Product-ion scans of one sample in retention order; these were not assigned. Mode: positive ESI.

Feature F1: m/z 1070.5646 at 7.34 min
<pre>
65.3502[0.03],
1070.5527[1.00]
</pre>

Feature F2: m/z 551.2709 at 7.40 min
<pre>
423.2594[0.05],
424.2559[0.03],
449.2370[0.04],
450.2399[0.03],
495.2741[0.15],
496.2800[0.03],
508.2334[0.03],
509.2537[0.06],
522.2609[0.05],
523.2701[0.39],
524.2690[0.19],
525.2689[0.03],
536.2402[0.09],
551.2655[1.00]
</pre>

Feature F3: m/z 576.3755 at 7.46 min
<pre>
117.0901[1.00],
354.2120[0.99],
371.1228[0.96]
</pre>

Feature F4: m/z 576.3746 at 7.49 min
<pre>
108.0954[0.14],
117.0947[0.18],
240.1673[0.14],
276.0688[0.39],
304.9099[0.19],
354.2512[0.16],
372.8917[0.16],
574.3593[0.15],
576.3684[1.00]
</pre>

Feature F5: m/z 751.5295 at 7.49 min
<pre>
309.2393[0.05],
548.3372[0.07],
605.3975[0.07],
626.4386[0.05],
751.5218[1.00]
</pre>

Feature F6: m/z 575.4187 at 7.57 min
<pre>
95.0500[0.01],
245.1582[0.01],
335.2175[0.01],
449.2729[0.01],
491.0517[0.01],
534.2156[0.01],
535.2720[0.11],
536.2676[0.02],
572.0376[0.01],
575.4130[1.00]
</pre>

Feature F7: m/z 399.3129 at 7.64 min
<pre>
183.1138[0.05],
311.2949[0.15],
399.3092[1.00]
</pre>

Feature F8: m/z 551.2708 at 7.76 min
<pre>
421.2461[0.08],
461.2029[0.05],
463.2458[0.04],
493.2610[0.13],
496.2694[0.04],
509.2650[0.06],
521.2557[0.30],
522.2473[0.13],
523.2646[0.07],
533.2576[0.06],
535.2708[0.12],
536.2737[0.06],
549.2514[1.00],
551.2662[0.69]
</pre>

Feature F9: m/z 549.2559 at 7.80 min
<pre>
187.1535[0.04],
375.1711[0.05],
403.2993[0.06],
422.2420[0.05],
449.2301[0.05],
493.2269[0.07],
493.2520[0.11],
494.2620[0.06],
502.3258[0.04],
521.2513[0.37],
522.2588[0.15],
523.2610[0.07],
547.3022[0.04],
549.2485[1.00]
</pre>

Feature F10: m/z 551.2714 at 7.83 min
<pre>
131.0691[0.06],
213.1232[0.07],
421.2466[0.10],
433.2019[0.09],
435.2325[0.08],
451.2518[0.07],
461.1930[0.08],
493.2580[0.11],
495.2774[0.15],
521.2513[0.22],
522.2471[0.07],
523.2700[0.71],
524.2770[0.15],
549.2474[1.00]
</pre>

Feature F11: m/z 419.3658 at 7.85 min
<pre>
107.0836[0.04],
121.0987[0.04],
165.0905[0.18],
419.3615[1.00]
</pre>

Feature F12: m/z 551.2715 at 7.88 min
<pre>
131.0699[0.09],
508.2416[0.04],
521.2616[0.04],
523.2736[0.13],
524.2787[0.07],
549.2498[1.00],
551.2632[0.75]
</pre>

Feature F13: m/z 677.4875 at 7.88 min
<pre>
373.1883[0.04],
677.4838[1.00]
</pre>

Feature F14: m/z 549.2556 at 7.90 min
<pre>
131.0697[0.05],
149.1262[0.03],
155.0143[0.03],
462.2447[0.03],
490.2380[0.04],
495.2757[0.04],
501.3365[0.04],
504.0621[0.02],
521.2619[0.05],
522.2567[0.05],
523.2759[0.10],
524.2721[0.05],
536.2407[0.03],
549.2500[1.00]
</pre>

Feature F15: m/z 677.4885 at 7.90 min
<pre>
614.0268[0.05],
619.3964[0.07],
675.4532[0.05],
677.4800[1.00]
</pre>

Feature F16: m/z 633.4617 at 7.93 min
<pre>
317.1808[0.03],
409.3507[0.03],
481.3720[0.03],
631.4449[0.05],
633.4557[1.00]
</pre>

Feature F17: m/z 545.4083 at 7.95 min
<pre>
319.2336[0.02],
543.3679[0.02],
545.4011[1.00]
</pre>

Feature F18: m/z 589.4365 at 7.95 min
<pre>
133.1015[0.07],
140.0706[0.10],
287.1921[0.07],
377.2616[0.05],
405.3464[0.05],
426.2209[0.05],
471.3780[0.19],
472.3800[0.06],
497.1833[0.05],
569.2673[0.05],
587.3881[0.05],
589.4310[1.00]
</pre>

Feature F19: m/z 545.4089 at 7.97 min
<pre>
457.3056[0.03],
475.3110[0.03],
493.3236[0.11],
494.3224[0.03],
545.4032[1.00]
</pre>

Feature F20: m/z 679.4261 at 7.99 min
<pre>
90.0597[0.05],
137.1024[0.06],
331.2739[0.05],
619.3945[0.23],
620.4021[0.06],
667.3811[0.05],
677.4778[0.15],
679.4171[1.00]
</pre>

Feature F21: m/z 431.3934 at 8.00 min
<pre>
109.0986[0.06],
112.9989[0.13],
137.1343[0.05],
147.1123[0.06],
149.0958[1.00],
150.0942[0.05],
169.0249[0.09],
189.1270[0.28],
301.0983[0.07],
358.6861[0.05],
413.3792[0.08],
429.3131[0.05]
</pre>

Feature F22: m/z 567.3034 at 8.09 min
<pre>
155.0759[0.03],
158.9645[0.03],
168.9362[0.03],
336.1891[0.03],
418.3016[0.03],
509.2548[0.07],
510.2685[0.04],
535.2706[0.09],
536.2758[0.05],
538.2482[0.03],
539.3026[0.11],
565.2865[0.07],
567.2959[1.00]
</pre>

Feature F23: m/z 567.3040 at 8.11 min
<pre>
239.1237[0.04],
325.2146[0.03],
507.2663[0.03],
509.2460[0.04],
510.2363[0.04],
525.3422[0.03],
535.2707[0.16],
536.2753[0.08],
539.3006[0.08],
540.2944[0.03],
545.3135[0.03],
563.3282[0.04],
565.2867[0.05],
567.2985[1.00]
</pre>

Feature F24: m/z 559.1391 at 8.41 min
<pre>
223.0601[0.07],
226.0387[0.05],
300.0630[0.09],
301.0573[0.12],
301.2076[0.05],
357.0615[0.12],
539.2327[0.07],
557.2458[0.35],
557.4108[0.10],
557.4739[0.07],
559.1318[1.00]
</pre>

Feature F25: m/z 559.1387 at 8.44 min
<pre>
224.0614[0.02],
268.9935[0.02],
301.0580[0.02],
301.2199[0.02],
302.2174[0.01],
355.0754[0.02],
356.0682[0.02],
357.0654[0.05],
358.0695[0.02],
373.0917[0.01],
515.2886[0.02],
539.2385[0.04],
557.2516[0.23],
559.1313[1.00]
</pre>

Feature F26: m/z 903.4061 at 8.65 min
<pre>
259.1079[0.04],
279.2357[0.04],
535.2709[0.59],
536.2811[1.00],
537.2845[0.17],
538.2820[0.09],
606.4761[0.04],
899.6592[0.05],
899.9183[0.05],
903.4040[0.11]
</pre>

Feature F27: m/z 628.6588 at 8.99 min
<pre>
223.0623[0.46],
224.0648[0.19],
297.0829[0.30],
299.0600[0.19],
355.0680[0.84],
356.0711[0.40],
357.0690[0.32],
359.0243[0.15],
371.1008[1.00],
372.1018[0.26],
373.0966[0.38],
429.0881[0.24],
430.0870[0.15],
445.1138[0.16]
</pre>

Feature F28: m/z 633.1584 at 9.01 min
<pre>
223.0655[0.03],
224.0626[0.02],
225.0478[0.01],
285.0142[0.01],
287.0089[0.01],
300.0580[0.02],
301.0577[0.02],
355.0728[0.03],
356.0668[0.03],
357.0693[0.06],
358.0736[0.02],
361.0225[0.01],
373.1046[0.02],
633.1503[1.00]
</pre>

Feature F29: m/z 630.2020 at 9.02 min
<pre>
73.0463[0.11],
223.0643[0.46],
225.0436[0.13],
281.0513[0.14],
285.0118[0.25],
299.0634[0.26],
355.0695[1.00],
356.0730[0.29],
357.0663[0.23],
359.0317[0.20],
360.0292[0.13],
371.1010[0.26],
373.0939[0.12],
628.3988[0.13]
</pre>

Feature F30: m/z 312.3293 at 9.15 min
<pre>
67.0556[0.07],
69.0699[0.15],
83.0843[0.05],
88.0766[0.26],
93.0711[0.10],
95.0866[0.15],
100.0792[0.08],
102.0903[0.13],
116.1094[0.10],
154.0352[0.05],
172.1683[0.05],
184.8907[0.05],
312.3307[1.00]
</pre>

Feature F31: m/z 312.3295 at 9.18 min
<pre>
72.0803[0.05],
74.0599[0.05],
83.0874[0.06],
88.0749[0.20],
102.0936[0.15],
111.0803[0.05],
125.0945[0.06],
214.2223[0.06],
228.2349[0.05],
312.3300[1.00]
</pre>

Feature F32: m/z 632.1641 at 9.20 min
<pre>
99.0805[0.31],
177.1166[0.35],
305.1607[0.26],
355.0727[0.29],
360.3265[0.79],
373.0986[0.32],
388.2340[0.26],
442.2537[0.24],
459.2024[0.26],
561.1425[0.30],
595.3579[0.24],
610.4003[0.25],
632.1586[1.00]
</pre>

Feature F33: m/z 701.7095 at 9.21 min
<pre>
115.0769[0.09],
117.0901[0.15],
175.1362[0.11],
233.1788[0.10],
242.8498[0.09],
324.8106[0.09],
360.3272[1.00],
361.3329[0.74],
362.3365[0.09],
698.1165[0.27],
698.4714[0.09],
698.5144[0.08],
698.8051[0.08],
701.7119[0.19]
</pre>

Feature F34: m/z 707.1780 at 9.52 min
<pre>
99.0801[0.02],
117.0915[0.04],
223.0619[0.02],
283.0513[0.02],
299.0580[0.02],
355.0668[0.03],
356.0749[0.02],
357.0648[0.04],
371.1002[0.02],
447.2877[0.02],
703.4648[0.05],
703.7971[0.04],
705.4501[0.03],
707.1676[1.00]
</pre>

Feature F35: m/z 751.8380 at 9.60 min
<pre>
81.0299[0.53],
89.0579[0.46],
99.0795[0.44],
108.0844[0.46],
117.0871[1.00],
137.1065[0.67],
157.1224[0.54],
215.1599[0.65],
233.1703[0.51],
349.1827[0.41],
349.2527[0.44],
731.2139[0.41],
748.8779[0.42],
749.4546[0.43]
</pre>

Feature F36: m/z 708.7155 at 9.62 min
<pre>
99.0788[0.10],
108.0821[0.06],
117.0883[0.12],
157.1210[0.09],
175.1320[0.16],
233.1722[0.09],
407.1902[0.08],
419.2323[0.05],
505.7975[0.06],
637.3899[0.07],
697.6942[0.08],
706.7864[0.12],
707.1146[0.25],
707.1603[1.00]
</pre>

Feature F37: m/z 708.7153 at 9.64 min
<pre>
89.0575[0.13],
99.0794[0.16],
117.0894[0.10],
133.0835[0.11],
175.1274[0.12],
176.1291[0.07],
226.9460[0.07],
233.1709[0.16],
419.2398[0.07],
564.3568[0.06],
608.3735[0.06],
706.4382[0.08],
706.7771[0.29],
707.1620[1.00]
</pre>

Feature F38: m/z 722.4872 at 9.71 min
<pre>
99.0775[0.41],
115.0726[0.36],
133.0839[0.56],
157.1171[0.65],
177.1093[0.60],
186.1212[0.43],
190.8999[0.36],
233.1719[0.56],
607.3925[0.37],
667.7093[0.36],
685.4290[0.43],
719.7018[1.00],
719.9604[0.95],
720.4567[0.39]
</pre>

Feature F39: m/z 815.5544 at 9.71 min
<pre>
115.0716[0.05],
157.1187[0.07],
175.1301[0.12],
176.1334[0.10],
186.1203[0.07],
231.1638[0.06],
291.7144[0.07],
447.2860[0.06],
574.5154[0.05],
778.4890[0.06],
811.4971[0.05],
813.0735[0.06],
813.1892[0.05],
815.5483[1.00]
</pre>

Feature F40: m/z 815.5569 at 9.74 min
<pre>
117.0891[0.09],
133.0849[0.07],
166.1258[0.04],
175.1315[0.16],
233.1765[0.10],
273.1785[0.06],
291.2146[0.11],
302.2014[0.07],
383.1704[0.04],
559.1478[0.05],
754.9527[0.06],
756.4846[0.08],
805.0833[0.04],
815.5541[1.00]
</pre>

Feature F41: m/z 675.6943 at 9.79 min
<pre>
265.2532[0.06],
283.2620[0.35],
284.2638[0.05],
338.3404[0.08],
339.2656[0.08],
357.2767[1.00],
358.2793[0.31],
359.2801[0.03],
375.2854[0.07],
673.4603[0.04],
675.6852[0.13]
</pre>

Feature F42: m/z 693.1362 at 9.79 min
<pre>
108.0852[0.39],
175.1292[0.27],
190.9003[0.50],
233.1715[0.48],
273.1859[0.31],
283.2633[0.25],
342.7650[0.27],
357.2756[0.57],
358.2776[0.35],
439.2716[0.32],
552.5347[1.00],
553.5394[0.54],
625.3594[0.26],
690.1900[0.26]
</pre>

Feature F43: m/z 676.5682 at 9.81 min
<pre>
135.1177[0.06],
149.1339[0.05],
163.1468[0.06],
247.1724[0.07],
247.2400[0.07],
265.2548[0.07],
275.2007[0.07],
283.2615[0.12],
339.2663[0.11],
340.2688[0.06],
357.2780[1.00],
358.2804[0.23],
359.2835[0.06],
375.2858[0.04]
</pre>

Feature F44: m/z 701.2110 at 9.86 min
<pre>
117.0911[0.08],
175.1297[0.06],
264.2666[0.77],
265.2707[0.06],
502.4994[0.21],
503.5005[0.11],
520.5071[1.00],
521.5107[0.29],
682.5586[0.78],
683.5631[0.35],
684.5610[0.09],
697.5375[0.17],
698.5388[0.10],
701.2009[0.28]
</pre>

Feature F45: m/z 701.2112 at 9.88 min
<pre>
117.0904[0.12],
166.0870[0.09],
264.2683[0.72],
265.2706[0.15],
502.4973[0.28],
520.5065[1.00],
521.5096[0.20],
682.5590[0.82],
683.5655[0.38],
684.5657[0.08],
697.4480[0.10],
697.5296[0.12],
698.1207[0.12],
701.2061[0.15]
</pre>

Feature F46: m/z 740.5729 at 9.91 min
<pre>
99.0776[0.10],
115.0740[0.06],
117.0902[0.11],
284.8136[0.06],
293.1356[0.07],
342.7665[0.05],
360.1871[0.05],
447.2875[0.06],
475.2864[0.05],
655.3943[0.07],
683.3774[0.06],
736.4824[0.05],
737.5028[0.06],
740.5620[1.00]
</pre>

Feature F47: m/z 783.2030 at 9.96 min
<pre>
781.1843[1.00]
</pre>

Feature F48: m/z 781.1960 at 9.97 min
<pre>
223.0605[0.05],
285.0081[0.03],
299.0551[0.04],
300.0586[0.03],
355.0688[0.11],
356.0667[0.06],
357.0629[0.07],
359.0289[0.04],
360.0222[0.04],
371.0974[0.05],
372.0953[0.05],
429.0817[0.03],
431.0818[0.03],
781.1844[1.00]
</pre>

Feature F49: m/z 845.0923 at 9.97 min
<pre>
87.0427[0.35],
115.0750[0.34],
133.0845[0.34],
157.1203[0.35],
175.1303[0.68],
215.1549[0.31],
327.1595[0.30],
621.4055[0.35],
675.4899[0.30],
783.1806[0.46],
783.3057[0.30],
790.5283[0.66],
842.1433[0.30],
843.5425[1.00]
</pre>

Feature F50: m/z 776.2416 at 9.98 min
<pre>
223.0629[0.38],
281.0481[0.22],
285.0049[0.14],
299.0599[0.41],
300.0592[0.16],
355.0678[1.00],
356.0685[0.42],
357.0648[0.23],
359.0259[0.34],
360.0275[0.16],
371.0971[0.59],
372.1013[0.18],
429.0859[0.26],
445.1122[0.14]
</pre>

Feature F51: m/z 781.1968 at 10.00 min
<pre>
223.0587[0.44],
299.0600[0.39],
300.0640[0.29],
355.0680[1.00],
356.0667[0.95],
357.0664[0.57],
358.0686[0.36],
359.0271[0.40],
360.0275[0.28],
371.1001[0.39],
373.0980[0.34],
429.0861[0.36],
430.0872[0.41],
431.0801[0.33]
</pre>

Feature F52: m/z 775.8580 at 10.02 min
<pre>
117.0910[0.16],
223.0593[0.24],
299.0604[0.30],
355.0673[0.69],
356.0660[0.16],
371.0995[1.00],
372.0946[0.28],
373.0886[0.17],
429.0870[0.22],
430.0799[0.14],
431.0861[0.16],
445.1200[0.39],
446.1212[0.21],
503.1024[0.20]
</pre>

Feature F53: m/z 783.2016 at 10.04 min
<pre>
117.0883[0.06],
131.0685[0.06],
133.0833[0.06],
157.1206[0.04],
166.1243[0.04],
175.1317[0.05],
233.1708[0.05],
237.1510[0.04],
608.3707[0.04],
779.5086[0.07],
780.1705[0.10],
780.5060[0.10],
780.8412[0.05],
781.1827[1.00]
</pre>

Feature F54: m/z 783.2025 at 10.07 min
<pre>
108.0833[0.09],
117.0900[0.27],
144.0739[0.08],
157.1221[0.15],
175.1287[0.10],
186.1244[0.15],
190.8962[0.09],
291.2117[0.12],
506.3111[0.09],
665.4293[0.09],
677.4434[0.09],
779.8232[0.13],
781.1244[0.09],
781.1832[1.00]
</pre>

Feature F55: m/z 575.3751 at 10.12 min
<pre>
107.9610[0.05],
115.9620[0.04],
164.9220[0.06],
209.0539[0.39],
282.2746[0.06],
300.2965[0.05],
311.1433[0.05],
455.2413[0.04],
475.3483[1.00],
476.3510[0.30],
477.3526[0.06],
493.3566[0.16],
494.3643[0.04],
554.5092[0.05]
</pre>

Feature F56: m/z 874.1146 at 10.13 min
<pre>
89.0577[0.59],
157.1209[0.64],
175.1330[0.83],
195.1490[0.73],
244.1699[0.60],
273.1739[0.59],
343.1269[0.60],
448.7390[0.89],
553.3793[0.98],
701.3282[0.60],
705.2299[0.68],
871.4648[1.00],
872.1796[0.85],
872.5840[0.98]
</pre>

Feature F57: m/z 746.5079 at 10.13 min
<pre>
59.0484[0.41],
117.0900[0.95],
157.1230[0.38],
175.1286[0.61],
186.1256[0.35],
233.1784[0.39],
276.1558[0.33],
369.3409[0.41],
475.3504[0.52],
575.3640[1.00],
576.3683[0.39],
584.5476[0.35],
704.9458[0.35],
743.3573[0.39]
</pre>

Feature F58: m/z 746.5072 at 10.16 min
<pre>
117.0878[1.00],
158.1264[0.59],
188.1059[0.68],
235.1614[0.64],
365.2275[0.58],
433.2703[0.59],
446.2663[0.65],
519.2596[0.73],
566.5347[0.59],
572.3356[0.68],
575.3660[0.66],
679.4585[0.64],
743.1150[0.78],
744.4943[0.71]
</pre>

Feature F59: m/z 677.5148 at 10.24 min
<pre>
125.0965[0.09],
142.9354[1.00],
157.1192[0.10],
177.1091[0.09],
197.1057[0.09],
272.1194[0.09],
338.3437[0.17],
435.2858[0.17],
436.2791[0.14],
446.2713[0.09],
590.4698[0.31],
591.4697[0.10],
649.4133[0.08],
675.4276[0.10]
</pre>

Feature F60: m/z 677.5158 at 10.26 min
<pre>
89.0574[0.22],
108.0821[0.13],
117.0891[0.20],
133.0812[0.14],
135.1129[0.14],
142.9362[1.00],
321.3186[0.15],
380.2377[0.17],
395.2494[0.13],
409.2618[0.16],
417.2713[0.13],
435.2820[0.51],
436.2767[0.17],
590.4725[0.72]
</pre>

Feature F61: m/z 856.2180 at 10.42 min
<pre>
223.0609[0.21],
299.0596[0.26],
355.0667[0.74],
356.0673[0.75],
357.0637[1.00],
358.0663[0.30],
359.0296[0.21],
371.0954[0.31],
372.0993[0.38],
373.0958[0.49],
374.0966[0.43],
429.0862[0.20],
431.0798[0.29],
445.1117[0.22]
</pre>

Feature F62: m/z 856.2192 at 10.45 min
<pre>
223.0624[0.24],
298.0766[0.24],
355.0670[1.00],
356.0652[0.65],
357.0637[0.86],
358.0647[0.36],
359.0213[0.29],
361.0215[0.37],
371.0938[0.46],
372.0999[0.25],
373.0909[0.63],
374.0956[0.37],
431.0820[0.25],
447.1141[0.41]
</pre>

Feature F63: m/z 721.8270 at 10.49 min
<pre>
108.0825[0.45],
117.0880[0.67],
175.1329[0.56],
186.1185[0.72],
233.1700[0.60],
248.1593[0.44],
525.3419[0.55],
663.4363[0.79],
685.4276[0.58],
718.5582[0.49],
719.2104[1.00],
719.3541[0.45],
719.4571[0.47],
719.7147[0.59]
</pre>

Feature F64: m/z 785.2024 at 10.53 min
<pre>
87.0421[0.56],
89.0583[0.59],
99.0784[0.54],
108.0840[0.55],
115.0726[0.59],
124.0835[0.72],
157.1153[0.50],
188.0977[0.60],
215.1547[0.54],
216.1427[0.66],
745.2242[0.68],
766.7514[0.67],
782.1727[1.00],
783.1882[0.74]
</pre>

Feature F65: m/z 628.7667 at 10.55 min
<pre>
124.0850[0.43],
177.1189[0.39],
190.8996[0.45],
293.1328[0.50],
351.2295[0.41],
355.0657[0.85],
571.5045[0.41],
625.3127[1.00],
625.4078[0.47],
626.4679[0.45],
626.6368[0.45]
</pre>

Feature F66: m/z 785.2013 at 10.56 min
<pre>
99.0796[0.37],
101.0924[0.34],
115.0716[0.67],
117.0879[1.00],
157.1210[0.45],
233.1711[0.38],
295.1882[0.44],
380.7614[0.34],
515.2265[0.37],
781.1769[0.43],
781.7499[0.39],
783.1846[0.36],
783.5681[0.63],
783.6448[0.33]
</pre>

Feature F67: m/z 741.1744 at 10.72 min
<pre>
115.0754[0.65],
117.0869[1.00],
175.1313[0.47],
186.1207[0.47],
209.1336[0.47],
390.2554[0.44],
438.2784[0.39],
455.2139[0.39],
517.2949[0.39],
686.4500[0.40],
724.6119[0.39],
737.2222[0.41],
738.4834[0.72],
739.3256[0.45]
</pre>

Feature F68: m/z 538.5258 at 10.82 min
<pre>
123.0408[0.05],
179.0678[0.03],
252.2672[0.15],
264.2648[1.00],
265.2699[0.24],
282.2776[0.19],
283.2762[0.04],
336.8035[0.04],
381.8014[0.05],
408.7819[0.04],
426.7946[0.05]
</pre>

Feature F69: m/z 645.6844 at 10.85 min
<pre>
177.1099[0.56],
267.1179[0.75],
295.1429[0.49],
367.1391[0.56],
579.9698[0.54],
642.5797[0.67],
643.3310[1.00],
643.5311[0.88]
</pre>

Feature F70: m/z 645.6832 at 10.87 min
<pre>
107.9638[0.66],
108.0826[0.65],
117.0910[0.51],
239.1331[0.47],
249.1082[0.46],
331.2016[0.47],
380.2480[0.63],
408.9440[0.44],
496.3225[1.00],
643.2867[0.52],
643.4124[0.63],
643.5668[0.85]
</pre>

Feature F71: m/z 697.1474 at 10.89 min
<pre>
132.9856[0.04],
133.0823[0.06],
208.1394[0.06],
233.1708[0.07],
267.1188[0.04],
349.1929[0.04],
438.2859[0.06],
560.4879[0.06],
619.9639[0.05],
678.6885[0.06],
693.4573[0.10],
694.3819[0.05],
695.3763[0.06],
697.1370[1.00]
</pre>

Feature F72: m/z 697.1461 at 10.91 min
<pre>
80.9462[0.44],
100.0774[0.34],
117.0901[0.87],
123.0417[0.53],
175.1311[0.44],
211.1205[0.37],
226.9512[1.00],
259.1707[0.38],
339.8538[0.36],
409.2252[0.34],
438.2749[0.54],
482.3092[0.34],
693.6876[0.68],
695.3640[0.55]
</pre>

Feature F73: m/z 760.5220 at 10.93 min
<pre>
117.0910[1.00],
175.1335[0.40],
221.0760[0.36],
239.1493[0.36],
431.2675[0.45],
447.2866[0.45],
598.3907[0.31],
606.4092[0.43],
606.9312[0.32],
702.9783[0.32],
715.7292[0.30],
718.9406[0.50],
745.8415[0.34],
758.9796[0.71]
</pre>

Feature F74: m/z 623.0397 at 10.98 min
<pre>
331.9481[0.07],
349.9605[0.06],
353.9519[0.13],
393.9710[0.17],
395.9648[0.07],
413.9807[0.12],
455.9842[0.13],
457.9874[0.07],
475.9937[0.21],
477.9824[0.28],
540.0010[1.00],
541.0015[0.13],
558.0114[0.34],
602.0359[0.06]
</pre>

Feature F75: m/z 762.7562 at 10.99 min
<pre>
99.0809[0.07],
117.0896[0.06],
175.1299[0.11],
252.8748[0.06],
460.3002[0.06],
525.8506[0.06],
693.9667[0.06],
759.2444[0.13],
759.4916[0.06],
760.1727[0.72],
760.2350[0.09],
760.5076[1.00],
760.8350[0.70],
761.1819[0.35]
</pre>

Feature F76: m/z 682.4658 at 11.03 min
<pre>
117.0869[0.92],
155.0761[0.76],
237.1066[0.77],
303.2281[0.67],
309.1708[0.71],
327.1310[0.81],
337.1788[0.80],
352.1723[0.88],
467.3162[0.64],
483.2979[0.73],
492.3210[1.00],
679.3659[0.74]
</pre>

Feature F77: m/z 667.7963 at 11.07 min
<pre>
90.9764[0.03],
117.0904[0.03],
123.0446[0.04],
221.1115[0.02],
237.1075[0.03],
240.1394[0.03],
267.1719[0.02],
275.1544[0.04],
349.2281[0.02],
465.0616[0.03],
505.3279[0.03],
621.4047[0.03],
665.3416[0.06],
667.7875[1.00]
</pre>

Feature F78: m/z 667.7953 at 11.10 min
<pre>
158.9641[0.04],
226.9511[0.03],
247.8297[0.05],
273.1811[0.05],
292.9599[0.03],
321.2035[0.03],
323.1451[0.05],
380.7458[0.03],
451.2867[0.03],
665.3211[0.04],
665.3876[0.04],
665.4375[0.04],
665.5467[0.03],
667.7865[1.00]
</pre>

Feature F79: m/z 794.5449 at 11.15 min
<pre>
89.0583[0.08],
115.0738[0.05],
159.1354[0.04],
175.1328[0.11],
197.1153[0.04],
226.9529[0.09],
233.1702[0.05],
283.1117[0.04],
385.1842[0.04],
397.1921[0.05],
413.1779[0.04],
420.8808[0.05],
596.3695[0.05],
794.5330[1.00]
</pre>

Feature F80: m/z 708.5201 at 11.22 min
<pre>
133.0874[0.08],
315.1898[0.09],
495.2651[0.41],
496.2738[0.29],
525.3458[0.07],
551.3274[0.72],
552.3326[0.34],
607.3285[0.07],
607.3892[1.00],
608.3961[0.61],
609.4089[0.07],
663.4509[0.82],
664.4619[0.31],
665.4581[0.08]
</pre>

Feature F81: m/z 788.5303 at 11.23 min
<pre>
115.0751[0.06],
122.0970[0.23],
124.0862[1.00],
125.0926[0.05],
157.1058[0.05],
216.9230[0.06],
483.3012[0.07],
607.3904[0.15],
608.3954[0.07],
663.4547[0.65],
664.4562[0.35],
665.4575[0.08],
784.5225[0.06],
786.5413[0.06]
</pre>

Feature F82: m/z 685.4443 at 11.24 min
<pre>
685.4362[1.00]
</pre>

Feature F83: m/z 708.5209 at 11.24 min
<pre>
158.9653[0.03],
495.2661[0.39],
496.2758[0.15],
497.2714[0.04],
551.3267[0.59],
552.3350[0.35],
553.3330[0.05],
607.3907[1.00],
608.3962[0.32],
609.3969[0.07],
663.4550[0.72],
664.4563[0.35],
665.4682[0.08],
687.1328[0.04]
</pre>

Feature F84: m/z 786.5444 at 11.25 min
<pre>
122.0952[0.53],
124.0866[1.00],
125.0891[0.13],
495.2619[0.09],
551.3297[0.35],
552.3290[0.15],
607.3924[0.36],
608.3941[0.11],
609.3934[0.06],
663.4525[0.36],
664.4620[0.17],
765.1963[0.13],
784.1946[0.06],
784.5096[0.06]
</pre>

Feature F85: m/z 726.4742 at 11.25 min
<pre>
685.4369[1.00],
686.4395[0.47],
687.4419[0.12]
</pre>

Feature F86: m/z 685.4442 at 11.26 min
<pre>
685.3321[0.01],
685.4364[1.00]
</pre>

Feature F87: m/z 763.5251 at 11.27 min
<pre>
101.0710[1.00],
166.0890[0.16],
226.9503[0.18],
338.1676[0.15],
347.1873[0.22],
391.2231[0.16],
403.1924[0.18],
498.3167[0.23],
551.3220[0.22],
576.3836[0.16],
635.1597[0.20],
693.5753[0.17],
745.0862[0.16],
760.8425[0.20]
</pre>

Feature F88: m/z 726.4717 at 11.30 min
<pre>
685.4357[1.00],
686.4381[0.44],
687.4424[0.11]
</pre>

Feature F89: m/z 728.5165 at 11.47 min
<pre>
99.0818[0.03],
132.9924[0.04],
226.9524[0.08],
237.1108[0.04],
302.2036[0.04],
511.3545[0.04],
596.8520[0.03],
685.4335[1.00],
686.4390[0.55],
687.4390[0.12]
</pre>

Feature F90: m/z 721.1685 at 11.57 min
<pre>
179.1144[0.24],
186.1214[0.26],
197.0779[0.34],
226.9476[0.82],
237.1057[0.35],
276.9192[0.25],
352.9030[0.38],
588.5433[0.51],
607.3882[0.27],
632.9016[0.23],
637.9172[0.22],
685.4301[1.00],
718.7231[0.31],
719.3475[0.25]
</pre>

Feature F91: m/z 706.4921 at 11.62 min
<pre>
107.9646[0.04],
158.9626[0.08],
186.1285[0.06],
224.9830[0.04],
226.9513[0.21],
244.1717[0.04],
501.9912[0.04],
607.3968[0.08],
663.4575[0.08],
664.4545[0.05],
703.3503[0.05],
703.3992[0.08],
706.4838[1.00]
</pre>

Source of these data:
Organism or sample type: Homo sapiens
Instrument: maXis
Preparation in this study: Fecal extracts analysed by C18 reversed-phase UHPLC coupled to a high-resolution Q-Exactive mass spectrometer.
Material: feces
Clinical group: ulcerative colitis
Project: IBD Severity Part 2 Human Samples
Repository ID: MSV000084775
